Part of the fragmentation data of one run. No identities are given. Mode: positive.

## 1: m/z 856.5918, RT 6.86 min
146.9816 1
184.0733 2
651.5330 2
673.5132 15
797.5067 18
798.5994 11
856.5796 100

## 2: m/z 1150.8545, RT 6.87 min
744.5879 20
745.5903 27
746.5802 14
760.5814 100
761.5837 45
762.5886 20
780.5523 13
782.5621 72
783.5745 13
1150.8513 38

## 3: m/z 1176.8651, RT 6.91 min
184.0737 10
758.5667 9
760.5819 100
761.5877 30
782.5596 12
783.5693 7
798.5980 15
799.6070 9
834.6024 35
1176.8625 25

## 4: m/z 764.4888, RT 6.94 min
184.0726 71
185.0760 31
186.0771 30
187.0807 9
386.2759 6
579.5321 100
623.5338 34
705.4764 6
760.5798 5
761.5799 5

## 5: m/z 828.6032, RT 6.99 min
184.0729 17
770.5975 40
810.6045 2
811.6050 2
812.6105 1
828.6077 100

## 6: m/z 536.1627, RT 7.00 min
147.0669 8
221.0812 7
281.0514 70
299.0613 9
326.9670 16
341.0210 12
415.0362 22
503.1091 32
519.1345 25
536.1662 100

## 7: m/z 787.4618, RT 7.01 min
86.0978 4
125.0004 9
184.0730 100
184.9627 5
185.0757 36
524.3682 3
525.3721 4
604.5344 2
785.0746 18

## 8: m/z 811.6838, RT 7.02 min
86.0980 3
125.0001 6
184.0730 100
185.0761 38
525.3717 3
808.9961 14

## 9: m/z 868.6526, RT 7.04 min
184.0730 10
810.5980 100
868.6501 17

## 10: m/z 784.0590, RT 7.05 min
124.9999 2
184.0735 100
185.0764 4
760.5785 4
761.5919 5
762.5873 5
763.5889 3

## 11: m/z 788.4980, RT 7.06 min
86.0978 2
125.0000 5
184.0736 100
185.0767 49
186.0782 23
786.0740 11

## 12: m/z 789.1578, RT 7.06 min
86.0977 2
124.9996 4
184.0739 100
185.0766 30
186.0780 14
774.5988 3
786.0645 2
786.6005 4

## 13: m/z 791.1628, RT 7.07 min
125.0009 6
184.0726 100
185.0768 46
186.0777 43
187.0796 14
605.5385 7
606.5466 10
777.6146 8
786.5895 13
787.5865 17

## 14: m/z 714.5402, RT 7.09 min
280.2990 2
293.2795 4
337.2733 50
378.2730 23
441.3100 2
460.2735 3
551.5041 5
573.5245 16
696.5292 4
714.5392 100

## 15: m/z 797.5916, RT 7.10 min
184.0736 80
185.0764 6
625.5181 9
656.5608 5
749.5087 17
786.5981 100
787.5988 6
788.6053 5
789.6009 5
790.6154 3

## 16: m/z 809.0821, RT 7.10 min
184.0732 100
603.5338 26
625.5116 80
626.5150 32
749.5048 92
750.5077 36
786.6009 34
787.5975 42
788.6017 29
789.6050 14

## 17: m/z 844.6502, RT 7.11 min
184.0738 12
786.5967 100
844.6495 14

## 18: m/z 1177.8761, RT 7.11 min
184.0745 15
760.5883 22
761.5906 13
782.5613 22
783.5723 6
786.5955 100
787.5999 39
808.5790 41
809.5882 24
1177.8676 52

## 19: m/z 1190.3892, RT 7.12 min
184.0733 5
625.5181 2
749.5104 6
774.5989 9
786.5974 96
787.6001 13
808.5809 100
809.5870 10
810.6002 3
1190.3789 34

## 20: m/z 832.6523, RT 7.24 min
184.0729 15
649.5163 11
773.5049 13
774.5969 100

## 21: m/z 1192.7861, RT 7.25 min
259.1691 20
786.5940 19
787.5985 7
812.6146 12
813.6172 6
1007.5847 8
1063.6445 14
1119.7050 11
1175.7902 5
1192.7949 100

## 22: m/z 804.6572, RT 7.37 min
184.0733 17
663.5683 7
746.6014 100

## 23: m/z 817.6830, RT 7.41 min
184.0734 33
758.5686 2
758.6003 2
759.5592 14
759.6310 100
817.6718 73

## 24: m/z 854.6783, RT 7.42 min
184.0732 11
796.6160 100
854.6667 15

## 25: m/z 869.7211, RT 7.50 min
184.0736 17
811.5827 3
811.6632 100
869.7152 13

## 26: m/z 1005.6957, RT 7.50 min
184.0733 12
810.6052 3
811.5922 11
811.6644 100
1005.6908 25

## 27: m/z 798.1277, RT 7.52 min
184.0739 100
185.0764 12
748.5577 7
751.5268 6
762.6061 10
784.5809 17
785.6504 19
788.6171 51
789.6160 26
790.6164 13

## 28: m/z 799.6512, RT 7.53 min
184.0739 22
185.0769 2
186.0785 1
627.5308 1
751.5222 2
786.6008 1
788.6093 13
789.6168 2
790.6155 1
799.6459 100

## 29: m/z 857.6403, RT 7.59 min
184.0739 17
798.6326 3
799.6545 100
857.6436 71

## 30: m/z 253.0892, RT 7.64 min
59.0632 41
88.9383 3
114.9535 2
116.9685 61
134.9785 5
152.9897 3
195.0363 100
253.0895 12

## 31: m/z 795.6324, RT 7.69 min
184.0727 2
612.5651 14
736.5562 26
795.6289 100

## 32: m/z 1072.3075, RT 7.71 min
281.0529 5
341.0177 3
355.0695 16
371.1015 17
429.0839 8
445.1179 10
503.1036 4
519.1392 3
1037.2758 10
1072.3070 100

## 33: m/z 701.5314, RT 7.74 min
59.0628 18
184.0733 2
446.1428 1
603.5215 1
641.4675 1
684.5618 1
685.4059 1
701.5347 100

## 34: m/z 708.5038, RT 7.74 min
439.2003 11
495.2632 16
551.2987 2
551.3298 32
607.3927 40
663.4495 91
667.2169 4
667.2465 10
691.4789 3
708.5072 100

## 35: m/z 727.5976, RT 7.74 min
59.0633 13
184.0767 1
253.0896 1
429.3770 2
642.5125 5
686.4183 3
686.4380 13
686.4731 1
709.6141 8
727.6014 100

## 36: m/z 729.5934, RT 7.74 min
59.0633 6
184.0728 11
337.2775 2
338.2719 11
392.3000 3
419.8253 2
588.5215 2
686.5314 3
711.5613 3
729.5843 100

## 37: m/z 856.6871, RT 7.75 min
184.0730 13
796.6338 2
798.6322 100

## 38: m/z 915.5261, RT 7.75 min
59.0628 4
195.0367 11
253.0891 29
721.5042 100
721.5919 2
857.4858 2

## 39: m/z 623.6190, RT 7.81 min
59.0629 15
195.0429 6
325.2760 2
371.0683 1
429.3778 3
540.2305 2
565.5713 7
588.5139 2
623.6138 100

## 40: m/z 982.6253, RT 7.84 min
184.0732 16
787.6673 12
788.6049 13
788.6669 100

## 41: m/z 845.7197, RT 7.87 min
184.0739 20
787.6637 100
845.7177 15

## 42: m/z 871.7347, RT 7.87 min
184.0736 17
813.6805 100
871.7347 12

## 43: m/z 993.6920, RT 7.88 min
184.0721 10
304.0231 2
799.6611 100
814.6690 3
933.5940 3
933.6301 7
993.6932 21

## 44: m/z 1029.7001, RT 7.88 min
652.5959 3
776.5883 11
835.6621 100
1029.6965 19

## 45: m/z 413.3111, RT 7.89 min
118.9208 5
162.9471 14
180.9607 5
232.9841 26
250.9925 12
264.2694 9
293.0056 31
311.0153 9
404.3018 25
413.3129 100

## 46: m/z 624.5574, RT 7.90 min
251.2436 2
325.2730 23
327.2896 17
337.2735 15
339.2877 28
589.5144 100
607.5239 6
624.5528 31

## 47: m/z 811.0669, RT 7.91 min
184.0723 18
264.2684 33
612.6043 14
626.5815 11
627.5814 54
630.6136 69
750.5760 10
751.5759 66
787.6712 6
792.6652 100

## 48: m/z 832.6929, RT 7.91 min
184.0722 13
630.6155 2
773.5048 2
774.6298 100
803.1160 3

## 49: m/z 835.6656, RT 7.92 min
652.5969 12
776.5892 23
835.6608 100

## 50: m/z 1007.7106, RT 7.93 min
184.0721 13
813.6781 100
1007.7045 23

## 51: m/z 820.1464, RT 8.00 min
184.0716 7
587.5906 2
604.5972 3
612.5992 3
630.5985 3
631.6175 3
761.5974 9
762.5986 15
790.6116 7
820.1459 100

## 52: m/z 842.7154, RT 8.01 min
184.0732 28
185.0771 6
186.0799 3
604.6132 2
766.6577 3
782.5001 2
784.5833 100
824.6716 2
824.6898 3
835.6622 2

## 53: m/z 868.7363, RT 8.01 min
184.0743 20
185.0734 4
630.6187 3
792.6617 6
808.4995 3
810.6000 100
838.6309 5

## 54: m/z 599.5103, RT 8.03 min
59.0626 35
59.0697 9
564.4999 14
599.5063 100

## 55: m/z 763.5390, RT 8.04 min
116.9680 6
184.0737 96
185.0775 15
195.0362 100

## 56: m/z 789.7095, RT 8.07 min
116.9682 2
184.0740 100
185.0766 16
186.0789 5
195.0366 53
771.6721 3
787.1450 2

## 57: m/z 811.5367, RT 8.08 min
184.0738 46
217.0190 37
262.2543 9
617.5089 100
628.5887 11
630.6135 6
631.6183 28
752.5839 25
793.6691 69
811.5246 26

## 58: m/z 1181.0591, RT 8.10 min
313.2727 30
339.2888 26
551.5031 72
569.5146 4
577.5173 100
586.5408 26
595.5370 8
612.5536 100
617.5197 4
1181.0767 6

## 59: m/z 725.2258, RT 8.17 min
59.0631 16
195.0403 2
427.0115 9
448.9877 2
603.0231 6
621.0129 3
621.0377 8
643.5247 25
665.0084 10
725.2275 100

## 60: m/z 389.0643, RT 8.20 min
116.9689 26
134.9789 4
195.0365 100
371.0540 20
389.0645 7

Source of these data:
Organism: Homo sapiens
Sample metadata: material: fasted plasma; clinical group: healthy control; method: positive mode QTOF
Project: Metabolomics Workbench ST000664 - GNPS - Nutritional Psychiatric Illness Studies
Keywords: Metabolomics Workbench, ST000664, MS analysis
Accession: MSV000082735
